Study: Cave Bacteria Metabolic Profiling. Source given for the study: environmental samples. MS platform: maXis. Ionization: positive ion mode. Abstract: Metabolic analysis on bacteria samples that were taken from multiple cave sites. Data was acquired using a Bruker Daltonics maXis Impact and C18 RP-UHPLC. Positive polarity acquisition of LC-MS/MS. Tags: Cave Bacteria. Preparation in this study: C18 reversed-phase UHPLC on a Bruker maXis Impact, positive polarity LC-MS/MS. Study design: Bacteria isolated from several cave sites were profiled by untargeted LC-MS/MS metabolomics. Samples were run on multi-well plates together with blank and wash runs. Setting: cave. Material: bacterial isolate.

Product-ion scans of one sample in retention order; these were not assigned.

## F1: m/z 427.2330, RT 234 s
86.097 8; 125.034 4; 130.065 100; 131.068 9; 155.061 10; 157.076 4; 169.075 31; 175.107 6; 181.098 8; 225.138 20; 226.143 4; 229.154 5; 263.080 5; 266.166 5; 270.179 7; 282.160 14; 298.175 53; 299.180 14; 310.153 9; 314.148 26; 315.151 7; 427.232 14

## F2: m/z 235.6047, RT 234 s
84.047 7; 84.080 24; 103.063 4; 113.041 6; 113.087 6; 117.064 5; 130.047 10; 139.040 5; 140.049 33; 141.051 8; 147.063 5; 159.080 5; 166.049 5; 167.060 100; 168.066 20; 168.105 5; 185.069 72; 185.114 5; 186.071 10; 195.054 7; 212.079 6; 213.065 11

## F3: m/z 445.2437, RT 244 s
119.048 5; 120.080 10; 127.086 13; 136.076 100; 137.077 10; 155.080 40; 183.149 8; 217.133 57; 218.137 8; 229.154 62; 230.157 9; 235.142 24; 236.147 5; 245.127 27; 246.130 6; 252.136 7; 263.138 12; 286.175 16; 302.153 5; 383.227 24; 384.231 6; 399.199 16

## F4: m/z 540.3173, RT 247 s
110.072 10; 116.070 10; 129.101 11; 130.050 9; 132.048 8; 167.073 8; 169.130 10; 183.148 15; 197.132 10; 211.143 8; 213.120 8; 215.141 16; 229.154 100; 230.112 10; 230.158 13; 244.122 9; 245.128 9; 311.167 8; 326.204 40; 327.211 17; 342.184 9; 401.201 9

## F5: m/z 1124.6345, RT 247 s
116.069 21; 229.153 26; 230.110 30; 244.133 22; 326.204 30; 327.206 19; 360.196 23; 383.230 21; 473.276 21; 583.326 33; 584.309 23; 668.328 20; 752.475 26; 753.468 19; 781.472 30; 827.429 76; 828.422 57; 880.520 34; 881.526 41; 926.498 78; 927.501 36; 1124.631 100

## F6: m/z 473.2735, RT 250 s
84.043 9; 91.056 15; 106.067 12; 116.071 15; 118.067 23; 136.074 11; 146.061 9; 174.127 78; 175.130 22; 183.148 15; 213.089 10; 215.133 54; 216.121 17; 229.152 10; 231.147 100; 232.153 11; 243.115 21; 259.143 75; 261.123 11; 296.105 10; 360.192 37; 361.197 18

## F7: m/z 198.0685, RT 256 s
98.061 9; 110.072 8; 129.057 9; 130.064 13; 140.048 5; 141.059 10; 153.052 8; 154.065 47; 155.070 17; 169.075 18; 170.045 5; 170.085 7; 172.019 10; 173.028 18; 179.061 6; 180.071 7; 181.075 100; 182.082 43; 183.086 8; 184.086 5; 186.040 5; 198.071 10

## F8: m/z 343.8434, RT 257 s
81.045 20; 84.083 24; 85.070 16; 99.098 16; 110.071 100; 111.074 22; 116.066 26; 120.079 18; 129.102 23; 167.059 30; 185.071 21; 189.097 20; 191.089 18; 202.119 17; 205.099 17; 213.131 22; 240.127 21; 244.163 24; 250.115 19; 266.154 22; 268.138 21; 341.189 17

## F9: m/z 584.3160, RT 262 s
116.071 11; 146.035 9; 164.047 4; 183.149 43; 184.153 10; 211.142 37; 212.145 9; 216.125 7; 229.154 12; 231.123 100; 232.126 16; 244.126 5; 259.119 29; 260.122 7; 326.127 4; 326.205 21; 327.208 4; 356.171 4; 360.193 8; 369.242 7; 551.242 5; 558.009 4

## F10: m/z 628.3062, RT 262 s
116.071 30; 120.079 11; 141.100 10; 156.076 12; 183.149 100; 184.151 21; 211.145 77; 212.148 16; 219.054 11; 229.152 49; 244.160 11; 274.128 50; 275.114 57; 276.110 29; 277.122 17; 302.122 28; 303.111 45; 304.111 23; 326.210 39; 382.164 12; 399.177 18; 400.164 21

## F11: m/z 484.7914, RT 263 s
116.070 23; 126.051 17; 146.064 23; 155.080 22; 169.133 49; 197.129 42; 198.131 18; 199.104 38; 200.142 17; 245.129 18; 279.166 28; 280.170 41; 296.198 50; 297.190 17; 298.174 100; 342.187 18; 369.248 25; 397.242 70; 398.251 28; 468.312 17; 473.276 18; 478.312 31

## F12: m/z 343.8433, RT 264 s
84.080 43; 91.053 16; 101.105 16; 110.072 100; 110.091 23; 117.068 16; 120.079 32; 129.099 48; 130.083 23; 145.109 16; 160.061 16; 163.085 20; 167.117 21; 209.127 26; 213.082 16; 217.130 23; 230.141 17; 244.162 25; 251.024 16; 266.163 35; 288.151 21; 296.152 19

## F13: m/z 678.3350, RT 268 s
116.069 16; 129.105 5; 183.149 58; 184.151 12; 211.143 69; 212.147 13; 226.114 5; 229.155 17; 230.155 5; 233.127 13; 240.051 9; 258.060 21; 261.120 8; 325.139 100; 326.144 19; 326.206 41; 327.207 8; 353.133 64; 354.141 12; 376.182 5; 450.185 13; 563.272 10

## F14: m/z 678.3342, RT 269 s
116.070 18; 183.148 76; 184.152 12; 211.144 65; 212.149 6; 217.127 6; 229.153 28; 233.126 11; 240.051 14; 244.130 6; 258.061 27; 259.064 6; 261.127 6; 325.140 100; 326.144 25; 326.207 24; 327.210 5; 353.133 62; 354.135 9; 450.184 13; 563.271 11; 675.358 4

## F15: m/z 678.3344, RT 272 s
116.070 14; 120.080 3; 183.149 62; 184.150 9; 211.143 53; 212.146 8; 229.154 10; 230.152 3; 240.051 8; 244.129 3; 258.061 18; 259.067 5; 325.140 100; 326.143 23; 326.205 19; 327.144 5; 327.209 5; 353.134 53; 354.137 9; 450.186 9; 563.269 10; 564.277 3

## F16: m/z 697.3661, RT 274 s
84.081 4; 116.070 5; 126.055 6; 155.059 6; 167.116 4; 169.071 5; 195.113 11; 211.124 10; 212.126 4; 215.144 7; 229.154 12; 263.138 52; 264.142 8; 310.191 17; 311.192 4; 338.182 23; 339.188 5; 360.190 100; 361.194 19; 595.301 4; 694.338 6; 697.357 4

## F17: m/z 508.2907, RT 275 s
86.097 3; 116.070 5; 120.080 5; 130.063 3; 183.148 4; 197.096 3; 198.103 3; 229.155 6; 252.149 100; 253.151 15; 266.166 4; 281.149 9; 283.134 3; 326.200 4; 365.235 12; 366.237 8; 393.226 5; 411.237 11; 412.242 3; 448.217 3; 475.725 4; 508.288 20

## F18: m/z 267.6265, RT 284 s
84.064 7; 84.082 7; 93.044 12; 110.071 60; 111.074 9; 112.096 7; 121.063 9; 138.066 8; 140.048 30; 167.060 100; 167.097 7; 168.060 22; 178.132 10; 181.076 8; 185.071 56; 186.075 17; 196.059 9; 209.111 8; 212.081 8; 213.069 8; 223.154 10; 227.105 8

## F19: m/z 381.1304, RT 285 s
86.097 8; 110.024 8; 117.956 7; 130.068 14; 160.093 8; 163.088 8; 176.109 10; 196.086 12; 207.072 8; 222.118 10; 239.141 9; 248.092 8; 252.118 8; 280.125 9; 281.160 8; 284.135 8; 290.303 8; 298.139 10; 301.032 8; 314.224 8; 365.170 9; 381.132 100

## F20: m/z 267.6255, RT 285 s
84.050 9; 84.081 8; 94.053 17; 95.060 9; 103.056 10; 110.071 52; 111.076 15; 113.040 14; 113.966 9; 121.067 9; 125.112 11; 131.052 14; 140.049 27; 166.069 10; 167.060 100; 168.063 19; 181.078 14; 185.071 75; 186.064 11; 212.090 8; 213.061 12; 223.158 15

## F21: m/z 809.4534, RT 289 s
147.076 21; 229.151 16; 230.111 14; 244.130 100; 245.128 15; 293.187 22; 324.209 21; 326.210 28; 352.208 27; 353.189 14; 360.188 15; 419.268 13; 440.247 21; 449.242 12; 473.274 12; 516.772 12; 548.322 44; 549.316 15; 566.324 17; 662.382 14; 791.432 34; 792.441 38

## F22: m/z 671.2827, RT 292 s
85.031 17; 97.029 16; 115.087 24; 183.149 20; 211.143 20; 216.142 16; 227.153 16; 229.152 69; 244.129 19; 250.092 19; 252.076 81; 252.115 21; 253.080 17; 268.114 49; 278.094 100; 296.102 65; 324.131 17; 358.201 19; 400.212 18; 425.124 24; 443.130 16; 526.669 16

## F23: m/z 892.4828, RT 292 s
110.072 22; 183.148 19; 226.122 18; 229.158 53; 230.111 36; 263.130 20; 286.159 15; 335.137 20; 442.223 16; 481.246 16; 499.303 18; 500.815 18; 552.251 16; 581.638 15; 609.286 24; 610.265 17; 618.383 15; 620.260 16; 652.257 15; 709.273 24; 864.482 16; 892.474 100

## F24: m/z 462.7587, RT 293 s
110.070 100; 144.066 31; 155.093 18; 179.091 29; 195.086 16; 197.104 16; 198.097 21; 208.068 20; 221.106 18; 225.098 46; 240.198 18; 256.228 18; 271.138 31; 295.235 27; 300.101 16; 305.132 18; 307.154 16; 313.165 16; 325.162 16; 335.142 16; 353.151 20; 370.181 16

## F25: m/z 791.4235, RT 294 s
183.150 41; 211.142 15; 227.113 13; 229.152 100; 230.158 18; 245.137 18; 265.121 15; 325.141 88; 326.146 27; 326.203 14; 353.133 76; 354.134 21; 439.298 26; 440.289 18; 450.186 22; 457.204 14; 490.724 14; 535.275 14; 563.260 16; 711.908 13; 728.036 13; 729.932 14

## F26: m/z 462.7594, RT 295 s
84.083 36; 110.072 100; 144.067 26; 179.115 19; 185.068 23; 197.100 47; 208.067 19; 225.100 30; 227.105 26; 254.112 19; 256.229 29; 266.118 26; 266.213 35; 271.144 38; 272.120 28; 272.144 20; 293.155 21; 295.686 29; 307.147 36; 325.162 22; 353.152 32; 426.211 23

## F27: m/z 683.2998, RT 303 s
112.058 11; 141.107 10; 148.072 15; 211.155 10; 212.090 15; 213.156 11; 229.150 14; 230.110 11; 280.140 15; 296.100 47; 297.104 14; 308.144 11; 324.098 100; 325.100 29; 326.104 10; 326.208 10; 407.952 10; 425.265 11; 437.185 15; 482.052 10; 500.361 10; 622.045 13

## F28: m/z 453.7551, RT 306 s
110.072 81; 130.046 20; 147.081 26; 150.063 26; 176.077 22; 179.093 60; 185.068 23; 190.059 22; 207.085 34; 240.096 21; 252.229 22; 257.123 31; 270.239 30; 280.142 100; 280.226 21; 281.149 25; 307.151 51; 309.253 31; 335.148 21; 377.150 29; 436.190 20; 437.192 22

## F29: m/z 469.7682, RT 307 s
110.071 100; 144.063 35; 155.095 23; 197.104 23; 225.100 27; 244.128 21; 249.102 20; 255.093 51; 266.124 19; 271.139 24; 272.125 19; 280.230 31; 281.229 21; 296.130 20; 298.241 21; 302.685 18; 325.161 39; 337.247 39; 353.157 47; 370.190 18; 391.167 27; 392.174 17

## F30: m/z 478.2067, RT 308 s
84.084 12; 105.032 100; 116.069 16; 129.103 14; 146.032 15; 161.073 10; 212.130 14; 231.121 49; 232.126 14; 245.089 10; 250.062 17; 251.034 12; 259.117 12; 267.086 28; 268.082 19; 269.114 10; 271.133 11; 280.086 13; 311.140 13; 335.147 81; 336.153 13; 478.207 32

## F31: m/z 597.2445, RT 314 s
81.075 8; 85.099 8; 116.069 10; 155.009 26; 166.122 8; 173.028 7; 179.214 8; 216.969 8; 229.050 8; 230.099 7; 234.975 8; 241.138 8; 271.225 100; 272.230 27; 287.078 8; 287.196 7; 313.080 8; 324.128 8; 351.181 7; 407.784 7; 453.180 7; 474.199 8

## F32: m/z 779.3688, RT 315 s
84.084 3; 129.101 4; 183.143 3; 226.118 12; 229.148 5; 239.107 4; 245.133 4; 258.148 3; 280.144 62; 281.145 13; 282.157 3; 308.138 100; 309.143 21; 310.142 4; 338.142 4; 355.160 7; 357.168 3; 472.239 20; 473.247 5; 535.101 3; 662.298 3; 709.703 3

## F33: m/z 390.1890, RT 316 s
84.048 22; 126.054 10; 138.085 9; 140.054 9; 149.024 18; 150.065 10; 156.080 15; 170.089 11; 183.109 12; 185.068 18; 195.057 35; 196.978 11; 204.100 16; 213.065 18; 224.080 9; 231.122 10; 244.144 9; 280.143 100; 281.153 24; 308.138 21; 309.145 10; 309.184 17

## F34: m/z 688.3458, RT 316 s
67.879 12; 97.999 15; 116.069 14; 129.103 13; 183.150 50; 183.185 11; 211.142 41; 230.124 11; 259.092 11; 326.196 16; 326.219 17; 327.211 18; 335.150 100; 336.148 21; 363.144 32; 364.141 16; 413.160 11; 440.011 13; 460.199 14; 540.011 11; 602.016 15; 656.967 11

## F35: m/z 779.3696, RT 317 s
110.071 7; 191.125 6; 198.121 9; 213.066 6; 226.119 9; 229.151 6; 249.163 5; 262.136 5; 268.088 5; 280.143 51; 281.150 5; 308.138 100; 309.145 14; 310.148 7; 315.207 6; 352.235 6; 355.164 6; 357.172 10; 437.176 5; 472.241 13; 544.634 5; 622.034 7

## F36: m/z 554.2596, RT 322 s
86.037 13; 102.053 15; 127.063 13; 141.103 13; 167.058 19; 185.068 12; 201.106 17; 212.077 17; 213.065 16; 225.100 11; 280.141 25; 281.148 12; 296.103 100; 298.097 19; 301.125 12; 308.142 33; 311.144 12; 324.099 67; 324.163 12; 338.237 18; 339.237 14; 467.167 11

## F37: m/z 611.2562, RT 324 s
109.100 10; 116.070 10; 123.112 10; 155.005 10; 169.143 12; 185.067 12; 189.045 11; 215.139 10; 215.220 9; 244.129 12; 252.077 12; 266.126 17; 285.241 100; 286.200 11; 286.247 28; 314.135 11; 326.156 11; 399.080 11; 431.244 9; 440.290 9; 463.174 10; 557.648 10

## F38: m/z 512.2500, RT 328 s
123.083 7; 123.117 6; 129.100 14; 130.060 6; 133.012 6; 183.155 6; 184.109 9; 185.067 10; 195.056 6; 212.082 9; 213.066 8; 216.947 6; 248.116 10; 262.136 9; 280.144 100; 281.145 26; 283.122 8; 299.155 7; 300.108 6; 308.138 34; 314.126 11; 510.266 6

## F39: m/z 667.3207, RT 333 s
102.055 8; 133.090 6; 167.061 13; 173.124 6; 185.081 6; 186.123 6; 213.064 7; 224.161 6; 230.162 10; 264.112 100; 265.114 21; 292.106 89; 293.112 31; 297.157 7; 324.833 7; 360.186 10; 392.862 7; 492.129 6; 540.018 7; 622.034 24; 623.012 8; 624.067 7

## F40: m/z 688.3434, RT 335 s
116.071 22; 183.149 70; 184.151 9; 211.142 56; 212.145 12; 229.153 12; 250.058 7; 268.072 35; 269.074 13; 279.084 6; 326.208 29; 327.213 4; 335.149 100; 336.149 20; 362.792 4; 363.144 64; 364.146 15; 460.195 22; 461.193 4; 573.271 4; 622.018 4; 667.041 4

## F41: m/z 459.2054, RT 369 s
119.087 12; 133.074 13; 136.077 11; 154.045 11; 156.105 11; 167.061 15; 168.068 13; 185.116 12; 195.055 17; 202.111 11; 209.039 14; 209.125 11; 213.064 28; 218.111 13; 266.130 100; 266.190 12; 297.041 13; 321.086 12; 330.150 11; 341.066 11; 381.155 11; 457.702 11

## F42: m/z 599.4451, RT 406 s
116.036 11; 159.021 10; 159.076 12; 162.049 12; 177.052 10; 199.054 10; 200.028 11; 250.124 11; 280.139 13; 293.211 15; 311.218 100; 312.220 15; 322.267 25; 325.209 12; 326.209 10; 327.281 10; 331.151 10; 332.197 11; 351.952 11; 355.219 13; 369.059 10; 440.194 10

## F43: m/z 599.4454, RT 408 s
110.070 8; 131.087 8; 183.142 8; 184.095 8; 184.965 10; 195.091 9; 200.101 10; 202.052 10; 225.213 9; 267.151 9; 269.865 9; 295.283 8; 299.172 8; 300.095 8; 311.219 100; 312.222 24; 327.194 8; 329.078 14; 371.161 8; 415.033 11; 559.297 8; 597.430 8

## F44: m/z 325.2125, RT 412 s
79.054 13; 92.902 11; 95.087 11; 97.112 10; 107.083 10; 135.100 13; 136.083 10; 138.087 11; 138.132 10; 150.105 12; 162.994 12; 185.027 11; 186.134 12; 201.165 10; 202.170 13; 206.186 13; 264.077 11; 266.200 10; 287.192 10; 289.799 11; 323.157 11; 325.213 100

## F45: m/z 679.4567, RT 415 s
90.062 12; 110.072 12; 125.096 12; 155.078 14; 219.137 12; 230.114 11; 254.821 11; 272.054 11; 300.842 11; 315.190 11; 317.166 11; 337.011 13; 341.166 12; 352.116 13; 365.123 18; 455.159 15; 456.690 12; 495.248 12; 622.042 21; 665.252 11; 675.891 11; 679.463 100

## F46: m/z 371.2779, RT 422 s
107.085 10; 109.103 10; 123.121 8; 131.944 7; 145.066 10; 149.129 8; 152.051 8; 154.944 8; 160.121 8; 162.907 7; 167.036 8; 172.080 7; 215.214 7; 242.928 8; 263.231 8; 325.005 8; 327.233 8; 328.222 11; 328.241 14; 329.237 7; 368.341 8; 371.274 100

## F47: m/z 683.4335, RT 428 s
83.049 4; 103.043 4; 133.084 5; 133.984 4; 165.048 4; 167.108 4; 208.979 4; 244.134 5; 258.170 5; 292.234 5; 293.196 4; 301.141 7; 304.858 4; 320.933 4; 341.114 4; 385.176 5; 399.938 4; 405.168 8; 443.755 4; 455.730 4; 491.239 4; 683.434 100

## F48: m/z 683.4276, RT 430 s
100.951 8; 135.088 11; 150.103 10; 155.066 8; 239.046 9; 248.032 9; 259.091 9; 287.243 8; 291.005 10; 301.131 10; 302.127 9; 335.140 8; 354.912 8; 362.232 8; 369.204 8; 371.093 10; 385.183 10; 405.173 10; 532.039 9; 555.294 8; 644.013 8; 683.433 100

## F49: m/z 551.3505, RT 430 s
126.070 4; 142.061 3; 163.004 4; 170.086 5; 184.892 4; 198.031 4; 242.092 3; 247.219 3; 288.896 4; 296.230 3; 299.251 4; 301.143 5; 323.155 3; 327.972 3; 339.834 3; 362.153 3; 409.226 3; 465.251 5; 466.252 8; 467.255 3; 540.578 4; 551.351 100

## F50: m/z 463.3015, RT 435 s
53.040 6; 115.089 6; 139.077 5; 142.054 5; 149.070 5; 156.072 7; 162.880 6; 162.910 8; 174.903 5; 182.081 5; 187.090 5; 214.119 5; 238.048 5; 245.005 5; 254.136 4; 280.225 5; 337.158 8; 345.264 5; 371.235 6; 397.149 5; 419.239 6; 463.301 100

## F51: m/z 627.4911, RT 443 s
114.019 2; 187.110 3; 287.232 3; 305.245 4; 321.241 9; 322.248 8; 323.252 4; 324.258 4; 325.215 3; 326.223 2; 327.148 2; 327.228 100; 328.230 20; 329.233 5; 455.972 3; 542.002 3; 624.028 15; 625.034 4

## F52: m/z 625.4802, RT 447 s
125.989 3; 287.945 2; 321.235 3; 327.229 9; 328.235 3; 331.951 3; 351.958 3; 352.940 2; 393.968 7; 395.957 2; 413.973 3; 415.969 5; 455.987 4; 475.994 6; 477.991 9; 478.992 3; 540.005 17; 541.009 5; 558.016 7; 559.021 3; 622.028 100; 623.030 68

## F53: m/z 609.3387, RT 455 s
99.065 7; 130.060 6; 168.042 6; 178.050 5; 178.133 6; 207.150 6; 207.946 6; 221.107 6; 291.188 6; 293.203 9; 297.237 6; 303.226 10; 305.178 6; 309.118 6; 313.208 8; 327.229 43; 328.233 6; 329.217 6; 339.246 7; 409.295 6; 443.918 7; 609.339 100

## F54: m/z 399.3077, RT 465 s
79.058 7; 95.083 8; 115.964 7; 135.116 7; 137.129 7; 151.997 10; 184.889 7; 206.121 8; 240.949 7; 255.212 7; 263.102 8; 288.248 7; 291.945 7; 308.950 8; 320.139 8; 320.965 8; 323.127 7; 331.893 7; 339.190 8; 347.999 7; 381.104 8; 399.306 100

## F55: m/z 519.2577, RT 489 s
80.944 9; 164.926 7; 172.000 6; 221.139 6; 248.167 6; 250.103 7; 251.044 17; 283.272 6; 295.102 7; 307.107 27; 308.112 10; 319.265 7; 331.976 7; 351.260 7; 363.174 21; 364.175 10; 419.239 13; 420.259 6; 439.153 7; 466.054 6; 517.346 6; 519.262 100

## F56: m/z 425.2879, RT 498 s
123.088 10; 126.969 10; 130.062 10; 134.071 12; 158.966 12; 165.127 10; 177.171 9; 180.959 11; 183.144 10; 184.886 10; 185.923 9; 201.041 10; 215.185 10; 217.055 12; 281.248 10; 291.266 9; 294.075 11; 311.183 10; 324.324 10; 363.365 10; 402.287 12; 425.283 100

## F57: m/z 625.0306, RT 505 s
269.934 2; 331.953 4; 393.972 4; 413.972 4; 415.971 2; 455.984 4; 456.988 2; 475.993 6; 477.988 8; 540.004 16; 541.009 6; 558.015 6; 559.019 3; 622.029 100; 623.032 38

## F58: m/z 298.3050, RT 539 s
83.050 9; 86.057 8; 95.085 13; 102.091 10; 109.063 8; 109.102 8; 116.110 8; 119.092 7; 130.121 7; 131.110 7; 137.099 8; 144.132 8; 162.913 8; 171.117 7; 184.114 7; 185.867 7; 187.108 6; 203.889 6; 240.243 10; 257.267 7; 275.260 7; 298.309 100

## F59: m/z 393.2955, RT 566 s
92.053 3; 95.085 3; 98.094 4; 135.100 3; 142.993 3; 145.025 3; 149.023 100; 150.027 14; 151.028 3; 157.997 3; 164.112 3; 167.034 5; 169.048 3; 172.044 3; 181.119 3; 186.131 3; 226.106 3; 233.136 4; 281.167 5; 281.201 3; 298.114 3; 393.291 13

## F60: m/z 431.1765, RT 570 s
82.945 9; 88.084 7; 135.113 6; 195.008 8; 199.087 7; 229.083 6; 231.097 6; 233.117 10; 263.124 6; 293.202 6; 294.757 6; 305.313 6; 343.924 9; 349.357 7; 365.345 6; 374.116 11; 399.199 6; 415.154 12; 415.194 6; 416.149 7; 418.140 6; 431.177 100

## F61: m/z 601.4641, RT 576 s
80.946 5; 109.038 5; 165.127 3; 190.900 6; 248.063 3; 263.067 4; 267.112 4; 269.815 4; 301.127 3; 303.219 4; 321.050 4; 326.224 4; 395.032 5; 413.277 3; 425.280 4; 433.211 4; 467.289 4; 468.175 4; 546.156 3; 558.028 5; 568.990 4; 601.462 100

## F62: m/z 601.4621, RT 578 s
109.100 5; 164.905 4; 164.923 4; 190.897 5; 233.118 4; 264.085 4; 284.818 4; 293.203 8; 298.141 5; 318.132 4; 321.230 5; 329.251 6; 351.143 4; 354.990 4; 361.325 5; 476.309 4; 555.392 4; 559.016 4; 585.484 5; 599.365 5; 599.441 6; 601.462 100

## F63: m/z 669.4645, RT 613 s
117.089 14; 123.947 14; 158.968 11; 184.880 10; 234.120 10; 244.839 11; 264.170 10; 284.815 10; 298.804 12; 302.807 11; 332.997 12; 333.201 11; 359.193 13; 373.785 12; 463.224 10; 541.362 12; 617.243 11; 622.021 13; 666.881 11; 667.394 22; 667.610 12; 669.464 100
